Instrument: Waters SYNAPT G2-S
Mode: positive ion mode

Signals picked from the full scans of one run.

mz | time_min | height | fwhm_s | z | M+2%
505.137 | 5.63 | 2.5e2 | 24 | - | -
332.321 | 5.63 | 2.3e2 | 13 | - | -
570.631 | 5.63 | 2.1e2 | 18 | - | -
827.707 | 5.63 | 2.0e2 | 15 | - | -
270.111 | 5.66 | 3.1e2 | 22 | - | -
694.238 | 5.66 | 2.6e2 | 28 | - | -
277.112 | 5.66 | 2.2e2 | 30 | - | -
766.325 | 5.66 | 2.0e2 | 26 | - | -
268.272 | 5.66 | 2.0e2 | 26 | - | -
221.089 | 5.66 | 1.9e2 | 21 | - | -
816.713 | 5.66 | 1.6e2 | 24 | - | -
841.733 | 5.69 | 3.0e2 | 47 | - | -
857.767 | 5.69 | 2.9e2 | 69 | - | -
539.195 | 5.69 | 2.9e2 | 24 | - | -
415.050 | 5.69 | 2.3e2 | 15 | - | -
919.786 | 5.69 | 1.8e2 | 39 | - | -
282.061 | 5.78 | 2.7e2 | 30 | - | -
177.128 | 5.78 | 2.3e2 | 24 | - | -
829.716 | 5.78 | 2.3e2 | 13 | - | -
170.129 | 5.78 | 2.2e2 | 15 | - | -
316.297 | 5.82 | 3.1e2 | 41 | - | -
1131.429 | 5.85 | 3.1e2 | 49 | - | -
388.412 | 5.85 | 3.1e2 | 30 | - | -
357.080 | 5.88 | 3.2e2 | 26 | - | -
847.767 | 5.88 | 3.0e2 | 41 | - | -
875.332 | 5.88 | 2.9e2 | 32 | - | -
174.151 | 5.88 | 2.6e2 | 15 | - | -
801.687 | 5.88 | 2.4e2 | 22 | - | -
91.050 | 5.88 | 2.3e2 | 24 | - | -
364.336 | 5.91 | 2.8e2 | 26 | - | -
327.393 | 5.91 | 2.3e2 | 41 | - | -
228.236 | 5.91 | 1.9e2 | 24 | - | -
721.564 | 5.91 | 1.8e2 | 22 | - | -
898.800 | 5.97 | 3.3e2 | 24 | - | -
833.748 | 5.97 | 3.3e2 | 47 | - | -
947.362 | 5.97 | 3.2e2 | 11 | 1 | -
779.205 | 6.00 | 2.4e2 | 28 | - | -
217.108 | 6.00 | 2.1e2 | 41 | - | -
732.204 | 6.00 | 2.0e2 | 13 | - | -
151.087 | 6.00 | 1.8e2 | 15 | - | -
570.632 | 6.00 | 1.8e2 | 13 | - | -
430.265 | 6.04 | 3.1e2 | 21 | - | -
815.702 | 6.04 | 3.1e2 | 17 | - | -
869.766 | 6.07 | 2.7e2 | 93 | - | -
351.116 | 6.10 | 2.1e2 | 15 | - | -
221.089 | 6.13 | 2.1e2 | 26 | - | -
163.097 | 6.13 | 2.1e2 | 16 | - | -
285.343 | 6.13 | 2.1e2 | 15 | - | -
402.428 | 6.19 | 3.2e2 | 18 | - | -
342.031 | 6.19 | 2.6e2 | 15 | - | -
409.206 | 6.19 | 2.2e2 | 13 | - | -
830.731 | 6.19 | 2.0e2 | 28 | - | -
564.392 | 6.19 | 1.5e2 | 19 | - | -
790.702 | 6.22 | 3.2e2 | 24 | - | -
161.097 | 6.22 | 1.7e2 | 24 | - | -
781.207 | 6.22 | 1.6e2 | 20 | - | -
562.377 | 6.22 | 1.6e2 | 22 | - | -
476.332 | 6.25 | 2.8e2 | 28 | - | -
321.142 | 6.29 | 3.2e2 | 39 | - | -
721.553 | 6.29 | 2.6e2 | 15 | - | -
259.292 | 6.29 | 2.2e2 | 20 | - | -
738.293 | 6.32 | 2.6e2 | 88 | - | -
761.662 | 6.37 | 3.2e2 | 41 | - | -
810.812 | 6.37 | 2.8e2 | 18 | - | -
678.527 | 6.37 | 2.3e2 | 34 | - | -
663.509 | 6.37 | 1.8e2 | 28 | - | -
815.717 | 6.41 | 3.0e2 | 39 | - | -
270.325 | 6.41 | 2.5e2 | 13 | - | -
138.055 | 6.41 | 2.0e2 | 11 | - | -
570.635 | 6.44 | 3.1e2 | 24 | - | -
431.111 | 6.44 | 2.9e2 | 66 | - | -
1131.395 | 6.44 | 2.7e2 | 13 | - | -
422.500 | 6.44 | 2.5e2 | 19 | - | -
539.200 | 6.51 | 3.2e2 | 47 | - | -
139.048 | 6.51 | 3.0e2 | 30 | - | -
365.176 | 6.51 | 2.4e2 | 15 | - | -
841.734 | 6.54 | 3.1e2 | 17 | - | -
869.774 | 6.54 | 2.8e2 | 11 | - | -
300.302 | 6.54 | 2.6e2 | 26 | - | -
775.676 | 6.54 | 2.4e2 | 19 | - | -
887.817 | 6.54 | 2.1e2 | 23 | - | -
133.084 | 6.59 | 3.3e2 | 47 | - | -
856.380 | 6.59 | 1.9e2 | 17 | - | -
516.274 | 6.59 | 1.8e2 | 15 | - | -
634.494 | 6.59 | 1.6e2 | 37 | - | -
430.263 | 6.66 | 2.4e2 | 26 | - | -
170.130 | 6.66 | 2.0e2 | 13 | - | -
228.238 | 6.72 | 3.0e2 | 64 | - | -
504.137 | 6.72 | 2.2e2 | 26 | - | -
476.334 | 6.76 | 3.0e2 | 18 | - | -
869.770 | 6.76 | 2.6e2 | 37 | - | -
150.102 | 6.76 | 2.2e2 | 24 | - | -
827.715 | 6.76 | 2.1e2 | 18 | - | -
177.113 | 6.76 | 2.1e2 | 45 | - | -
239.154 | 6.81 | 3.2e2 | 35 | - | -
368.439 | 6.81 | 3.1e2 | 11 | - | -
551.668 | 6.85 | 2.7e2 | 75 | - | -
207.034 | 6.85 | 1.9e2 | 17 | - | -
259.262 | 6.88 | 2.4e2 | 28 | - | -
364.335 | 6.88 | 2.3e2 | 22 | - | -
221.089 | 6.88 | 2.2e2 | 34 | - | -
485.328 | 6.88 | 1.7e2 | 24 | - | -
719.581 | 6.88 | 1.7e2 | 20 | - | -
431.111 | 6.91 | 2.9e2 | 13 | - | -
357.080 | 6.91 | 2.8e2 | 39 | - | -
844.751 | 6.91 | 2.4e2 | 21 | - | -
901.832 | 6.91 | 2.4e2 | 32 | - | -
320.306 | 6.91 | 1.6e2 | 9 | - | -
259.291 | 6.94 | 2.7e2 | 36 | - | -
816.707 | 6.94 | 2.6e2 | 18 | - | -
614.217 | 6.94 | 2.5e2 | 28 | - | -
564.394 | 6.94 | 2.3e2 | 35 | - | -
1132.420 | 6.94 | 2.1e2 | 20 | - | -
138.054 | 6.94 | 1.8e2 | 15 | - | -
144.926 | 7.00 | 2.8e2 | 47 | - | -
170.130 | 7.00 | 2.2e2 | 22 | - | -
332.321 | 7.00 | 2.1e2 | 30 | - | -
335.357 | 7.00 | 1.9e2 | 11 | - | -
153.113 | 7.03 | 2.5e2 | 26 | - | -
553.862 | 7.03 | 2.4e2 | 20 | - | -
312.376 | 7.03 | 1.9e2 | 11 | - | -
217.110 | 7.06 | 2.4e2 | 39 | - | -
371.081 | 7.06 | 1.8e2 | 22 | - | -
110.067 | 7.06 | 1.7e2 | 21 | - | -
860.786 | 7.13 | 2.9e2 | 15 | - | -
178.125 | 7.13 | 2.6e2 | 11 | - | -
827.709 | 7.13 | 1.8e2 | 21 | - | -
382.275 | 7.16 | 2.8e2 | 13 | - | -
790.699 | 7.22 | 3.1e2 | 54 | - | -
371.244 | 7.22 | 3.1e2 | 21 | - | -
365.176 | 7.22 | 2.7e2 | 15 | - | -
282.060 | 7.25 | 2.3e2 | 20 | - | -
675.247 | 7.25 | 1.7e2 | 20 | - | -
211.111 | 7.25 | 1.5e2 | 18 | - | -
855.751 | 7.28 | 2.9e2 | 21 | - | -
358.386 | 7.28 | 2.8e2 | 22 | - | -
539.270 | 7.28 | 2.6e2 | 13 | - | -
344.331 | 7.28 | 2.1e2 | 30 | - | -
371.122 | 7.28 | 2.0e2 | 19 | - | -
857.766 | 7.32 | 3.1e2 | 19 | - | -
217.108 | 7.32 | 2.9e2 | 18 | - | -
269.195 | 7.32 | 2.6e2 | 28 | - | -
775.679 | 7.32 | 2.6e2 | 30 | - | -
445.145 | 7.32 | 2.3e2 | 32 | - | -
156.042 | 7.32 | 2.2e2 | 24 | - | -
283.188 | 7.32 | 2.2e2 | 35 | - | -
231.255 | 7.32 | 1.6e2 | 19 | - | -
488.539 | 7.35 | 2.3e2 | 15 | - | -
112.894 | 7.38 | 2.6e2 | 13 | - | -
338.360 | 7.38 | 2.3e2 | 24 | - | -
259.261 | 7.38 | 2.3e2 | 39 | - | -
608.422 | 7.44 | 3.3e2 | 18 | - | -
887.816 | 7.47 | 3.0e2 | 17 | - | -
983.336 | 7.47 | 2.5e2 | 24 | - | -
815.708 | 7.50 | 3.3e2 | 30 | - | -
169.097 | 7.50 | 2.8e2 | 22 | - | -
564.394 | 7.53 | 2.6e2 | 19 | - | -
177.129 | 7.53 | 1.9e2 | 20 | - | -
151.088 | 7.53 | 1.8e2 | 24 | - | -
844.748 | 7.57 | 2.8e2 | 30 | - | -
365.175 | 7.57 | 2.7e2 | 37 | - | -
430.413 | 7.57 | 2.5e2 | 15 | - | -
457.290 | 7.57 | 2.1e2 | 22 | - | -
270.322 | 7.57 | 1.6e2 | 26 | - | -
318.292 | 7.60 | 3.2e2 | 41 | - | -
332.369 | 7.60 | 2.7e2 | 26 | - | -
1058.396 | 7.60 | 2.3e2 | 20 | - | -
170.129 | 7.60 | 1.8e2 | 17 | - | -
590.466 | 7.66 | 3.3e2 | 32 | - | -
195.125 | 7.66 | 3.2e2 | 71 | - | -
415.057 | 7.69 | 3.0e2 | 30 | - | -
382.272 | 7.69 | 2.7e2 | 13 | - | -
738.291 | 7.72 | 3.1e2 | 45 | - | -
344.330 | 7.72 | 2.5e2 | 41 | - | -
187.148 | 7.75 | 3.0e2 | 28 | - | -
321.145 | 7.75 | 2.6e2 | 56 | - | -
523.494 | 7.75 | 2.1e2 | 26 | - | -
388.412 | 7.79 | 3.0e2 | 78 | - | -
847.772 | 7.84 | 3.3e2 | 33 | - | -
268.271 | 7.84 | 2.3e2 | 13 | - | -
733.190 | 7.84 | 2.3e2 | 39 | - | -
1060.378 | 7.84 | 1.7e2 | 18 | - | -
318.290 | 7.87 | 2.6e2 | 8 | - | -
228.236 | 7.91 | 3.2e2 | 21 | - | -
860.785 | 7.91 | 3.1e2 | 37 | - | -
841.733 | 7.91 | 2.3e2 | 37 | - | -
391.300 | 7.91 | 2.0e2 | 13 | - | -
874.801 | 7.94 | 2.4e2 | 30 | - | -
207.036 | 7.94 | 2.2e2 | 35 | - | -
1059.386 | 7.94 | 2.2e2 | 20 | - | -
520.365 | 7.94 | 1.9e2 | 15 | - | -
105.031 | 7.94 | 1.7e2 | 16 | - | -
371.117 | 7.97 | 3.1e2 | 68 | - | -
833.753 | 7.97 | 2.8e2 | 15 | - | -
897.797 | 7.97 | 2.2e2 | 33 | - | -
485.253 | 7.97 | 1.9e2 | 30 | - | -
309.195 | 8.00 | 2.6e2 | 13 | - | -
183.117 | 8.06 | 3.2e2 | 17 | - | -
357.083 | 8.06 | 3.1e2 | 88 | - | -
110.068 | 8.06 | 2.3e2 | 32 | - | -
277.111 | 8.09 | 3.0e2 | 13 | - | -
911.329 | 8.13 | 2.9e2 | 39 | - | -
415.057 | 8.16 | 3.3e2 | 15 | - | -
732.198 | 8.16 | 3.1e2 | 13 | - | -
89.056 | 8.16 | 3.1e2 | 101 | - | -
678.525 | 8.16 | 2.8e2 | 37 | - | -
138.053 | 8.16 | 2.0e2 | 15 | - | -
763.280 | 8.19 | 3.3e2 | 49 | - | -
706.560 | 8.19 | 2.5e2 | 18 | - | -
537.520 | 8.19 | 2.1e2 | 35 | - | -
538.193 | 8.22 | 3.3e2 | 51 | - | -
144.927 | 8.22 | 2.8e2 | 20 | - | -
120.980 | 8.22 | 1.9e2 | 26 | - | -
269.194 | 8.28 | 2.5e2 | 15 | - | -
402.377 | 8.28 | 2.4e2 | 17 | - | -
570.631 | 8.31 | 3.2e2 | 17 | - | -
316.847 | 8.38 | 2.6e2 | 15 | - | -
460.503 | 8.38 | 2.2e2 | 26 | - | -
358.383 | 8.41 | 2.6e2 | 26 | - | -
382.269 | 8.41 | 1.8e2 | 16 | - | -
282.060 | 8.44 | 2.5e2 | 20 | - | -
224.132 | 8.44 | 2.3e2 | 24 | - | -
1057.364 | 8.44 | 2.0e2 | 18 | - | -
151.086 | 8.50 | 2.3e2 | 24 | - | -
873.329 | 8.50 | 1.9e2 | 13 | - | -
284.302 | 8.53 | 3.2e2 | 56 | - | -
430.110 | 8.53 | 3.1e2 | 64 | - | -
502.404 | 8.53 | 2.6e2 | 17 | - | -
539.269 | 8.53 | 2.5e2 | 35 | - | -
501.310 | 8.53 | 1.8e2 | 16 | - | -
897.793 | 8.53 | 1.7e2 | 16 | - | -
320.306 | 8.56 | 2.1e2 | 18 | - | -
790.699 | 8.56 | 2.1e2 | 26 | - | -
270.110 | 8.56 | 2.1e2 | 26 | - | -
985.352 | 8.60 | 3.2e2 | 86 | - | -
789.683 | 8.60 | 3.1e2 | 30 | - | -
268.269 | 8.60 | 3.1e2 | 34 | - | -
608.426 | 8.60 | 2.4e2 | 32 | - | -
122.069 | 8.60 | 2.3e2 | 11 | - | -
516.570 | 8.60 | 2.0e2 | 13 | - | -
170.098 | 8.63 | 2.6e2 | 24 | - | -
722.561 | 8.63 | 2.2e2 | 13 | - | -
103.952 | 8.63 | 1.9e2 | 18 | - | -
837.307 | 8.68 | 1.8e2 | 28 | - | -
227.205 | 8.72 | 2.2e2 | 13 | - | -
365.175 | 8.75 | 3.2e2 | 75 | - | -
259.289 | 8.75 | 2.7e2 | 24 | - | -
165.132 | 8.75 | 1.4e2 | 22 | - | -
803.724 | 8.81 | 2.8e2 | 21 | - | -
151.097 | 8.81 | 2.1e2 | 20 | - | -
364.336 | 8.85 | 2.8e2 | 52 | - | -
796.799 | 8.85 | 2.4e2 | 15 | - | -
199.183 | 8.85 | 1.9e2 | 23 | - | -
551.538 | 8.90 | 2.8e2 | 101 | - | -
132.101 | 8.90 | 2.1e2 | 51 | - | -
445.145 | 8.90 | 1.8e2 | 43 | - | -
613.217 | 8.93 | 3.2e2 | 20 | - | -
300.874 | 8.93 | 1.8e2 | 10 | - | -
693.238 | 8.97 | 2.7e2 | 21 | - | -
351.112 | 8.97 | 2.5e2 | 35 | - | -
200.240 | 8.97 | 2.4e2 | 19 | - | -
479.300 | 8.97 | 1.8e2 | 22 | - | -
634.493 | 9.03 | 3.1e2 | 75 | - | -
763.270 | 9.03 | 2.6e2 | 107 | - | -
721.552 | 9.03 | 2.6e2 | 11 | - | -
460.502 | 9.03 | 2.4e2 | 47 | - | -
120.981 | 9.03 | 2.1e2 | 15 | - | -
504.137 | 9.03 | 2.0e2 | 15 | - | -
738.287 | 9.03 | 1.9e2 | 37 | - | -
847.760 | 9.07 | 2.5e2 | 22 | - | -
803.701 | 9.12 | 3.1e2 | 24 | - | -
815.703 | 9.12 | 3.0e2 | 26 | - | -
282.062 | 9.12 | 2.2e2 | 37 | - | -
346.323 | 9.15 | 3.3e2 | 32 | - | -
678.525 | 9.15 | 2.8e2 | 22 | - | -
127.070 | 9.19 | 2.9e2 | 13 | - | -
187.146 | 9.19 | 2.6e2 | 18 | - | -
430.112 | 9.25 | 3.2e2 | 28 | - | -
399.271 | 9.25 | 2.9e2 | 26 | - | -
588.738 | 9.25 | 2.0e2 | 32 | - | -
833.747 | 9.25 | 1.7e2 | 17 | - | -
546.434 | 9.31 | 3.3e2 | 64 | - | -
174.150 | 9.31 | 2.1e2 | 39 | - | -
89.056 | 9.34 | 2.4e2 | 60 | - | -
873.800 | 9.34 | 2.2e2 | 28 | - | -
207.036 | 9.37 | 2.4e2 | 15 | - | -
733.195 | 9.37 | 2.0e2 | 35 | - | -
476.339 | 9.40 | 3.2e2 | 24 | - | -
1059.380 | 9.40 | 3.0e2 | 30 | - | -
485.328 | 9.40 | 2.3e2 | 20 | - | -
311.211 | 9.40 | 2.0e2 | 19 | - | -
430.266 | 9.47 | 3.1e2 | 68 | - | -
320.307 | 9.53 | 2.4e2 | 22 | - | -
692.452 | 9.53 | 1.6e2 | 20 | - | -
184.198 | 9.56 | 2.6e2 | 18 | - | -
678.524 | 9.56 | 2.4e2 | 28 | - | -
169.098 | 9.56 | 2.0e2 | 19 | - | -
91.051 | 9.56 | 1.9e2 | 20 | - | -
270.111 | 9.59 | 2.8e2 | 35 | - | -
357.081 | 9.59 | 2.3e2 | 20 | - | -
388.274 | 9.62 | 3.0e2 | 13 | - | -
640.631 | 9.62 | 2.9e2 | 18 | - | -
833.759 | 9.66 | 2.5e2 | 19 | - | -
837.298 | 9.66 | 2.4e2 | 56 | - | -
815.715 | 9.66 | 2.4e2 | 18 | - | -
869.763 | 9.66 | 2.2e2 | 32 | - | -
277.115 | 9.69 | 3.1e2 | 17 | - | -
178.124 | 9.69 | 2.8e2 | 15 | - | -
722.563 | 9.69 | 2.3e2 | 15 | - | -
817.741 | 9.74 | 2.9e2 | 32 | - | -
382.277 | 9.74 | 2.6e2 | 13 | - | -
430.412 | 9.74 | 2.4e2 | 49 | - | -
221.088 | 9.74 | 2.0e2 | 15 | - | -
829.731 | 9.78 | 2.5e2 | 30 | - | -
300.301 | 9.81 | 3.0e2 | 66 | - | -
593.487 | 9.81 | 2.3e2 | 22 | - | -
538.191 | 9.81 | 1.8e2 | 23 | - | -
210.128 | 9.84 | 2.5e2 | 15 | - | -
285.341 | 9.84 | 2.1e2 | 15 | - | -
432.297 | 9.84 | 2.0e2 | 8 | - | -
604.390 | 9.84 | 1.8e2 | 18 | - | -
509.834 | 9.87 | 2.7e2 | 13 | - | -
381.097 | 9.87 | 2.6e2 | 37 | - | -
452.792 | 9.87 | 2.0e2 | 18 | - | -
277.112 | 9.91 | 2.9e2 | 17 | - | -
520.364 | 9.91 | 2.8e2 | 28 | - | -
228.273 | 9.91 | 1.9e2 | 26 | - | -
343.309 | 9.96 | 2.7e2 | 35 | - | -
365.178 | 9.96 | 2.6e2 | 24 | - | -
873.788 | 9.96 | 2.5e2 | 22 | - | -
197.129 | 9.99 | 2.4e2 | 30 | - | -
722.554 | 9.99 | 2.1e2 | 21 | - | -
540.363 | 9.99 | 1.8e2 | 45 | - | -
187.146 | 10.03 | 3.2e2 | 17 | - | -
1132.400 | 10.03 | 2.4e2 | 15 | - | -
261.139 | 10.03 | 2.4e2 | 21 | - | -
228.237 | 10.03 | 2.2e2 | 18 | - | -
318.295 | 10.06 | 2.9e2 | 24 | - | -
409.202 | 10.06 | 2.9e2 | 24 | - | -
503.135 | 10.06 | 2.8e2 | 39 | - | -
733.588 | 10.06 | 2.0e2 | 34 | - | -
202.219 | 10.06 | 1.7e2 | 17 | - | -
790.699 | 10.09 | 2.9e2 | 58 | - | -
110.069 | 10.09 | 2.6e2 | 17 | - | -
652.456 | 10.09 | 2.2e2 | 17 | - | -
634.497 | 10.15 | 3.3e2 | 32 | - | -
83.081 | 10.15 | 3.3e2 | 60 | - | -
211.110 | 10.15 | 2.6e2 | 18 | - | -
564.389 | 10.15 | 2.1e2 | 22 | - | -
93.041 | 10.18 | 3.0e2 | 15 | - | -
327.091 | 10.18 | 2.6e2 | 20 | - | -
344.244 | 10.18 | 2.4e2 | 16 | - | -
151.097 | 10.25 | 3.1e2 | 37 | - | -
184.199 | 10.25 | 3.0e2 | 32 | - | -
285.346 | 10.25 | 2.4e2 | 22 | - | -
305.168 | 10.25 | 1.8e2 | 21 | - | -
415.272 | 10.28 | 3.3e2 | 28 | - | -
804.724 | 10.31 | 2.9e2 | 24 | - | -
153.114 | 10.31 | 2.6e2 | 32 | - | -
89.056 | 10.37 | 2.8e2 | 35 | - | -
738.289 | 10.40 | 2.3e2 | 24 | - | -
124.085 | 10.43 | 3.2e2 | 47 | - | -
357.084 | 10.43 | 2.7e2 | 24 | - | -
474.776 | 10.43 | 1.5e2 | 22 | - | -
347.327 | 10.47 | 2.8e2 | 13 | - | -
829.729 | 10.47 | 2.4e2 | 28 | - | -
607.511 | 10.47 | 1.9e2 | 24 | - | -
503.142 | 10.50 | 3.1e2 | 20 | - | -
815.715 | 10.50 | 2.3e2 | 17 | - | -
537.518 | 10.50 | 2.2e2 | 15 | - | -
562.379 | 10.50 | 1.8e2 | 17 | - | -
399.269 | 10.53 | 3.1e2 | 26 | - | -
179.038 | 10.53 | 2.5e2 | 19 | - | -
415.276 | 10.53 | 2.3e2 | 13 | - | -
503.334 | 10.59 | 2.5e2 | 11 | - | -
214.853 | 10.59 | 2.3e2 | 39 | - | -
174.897 | 10.62 | 3.2e2 | 18 | - | -
178.125 | 10.62 | 2.6e2 | 13 | - | -
309.200 | 10.62 | 2.3e2 | 15 | - | -
672.452 | 10.62 | 2.2e2 | 17 | - | -
217.110 | 10.65 | 2.5e2 | 36 | - | -
285.343 | 10.65 | 2.2e2 | 30 | - | -
409.202 | 10.65 | 2.0e2 | 24 | - | -
818.416 | 10.65 | 1.3e2 | 16 | - | -
502.405 | 10.68 | 3.1e2 | 26 | - | -
452.794 | 10.68 | 3.1e2 | 41 | - | -
335.354 | 10.68 | 2.4e2 | 30 | - | -
564.392 | 10.68 | 2.3e2 | 49 | - | -
413.258 | 10.68 | 2.3e2 | 22 | - | -
1132.419 | 10.68 | 1.9e2 | 28 | - | -
415.057 | 10.72 | 3.2e2 | 20 | - | -
984.366 | 10.72 | 2.8e2 | 18 | - | -
177.129 | 10.72 | 2.7e2 | 37 | - | -
144.927 | 10.75 | 2.7e2 | 20 | - | -
705.554 | 10.75 | 2.7e2 | 13 | - | -
259.290 | 10.75 | 2.4e2 | 30 | - | -
103.952 | 10.75 | 2.0e2 | 9 | - | -
843.743 | 10.80 | 2.8e2 | 24 | - | -
678.523 | 10.80 | 2.7e2 | 70 | - | -
829.732 | 10.80 | 2.4e2 | 20 | - | -
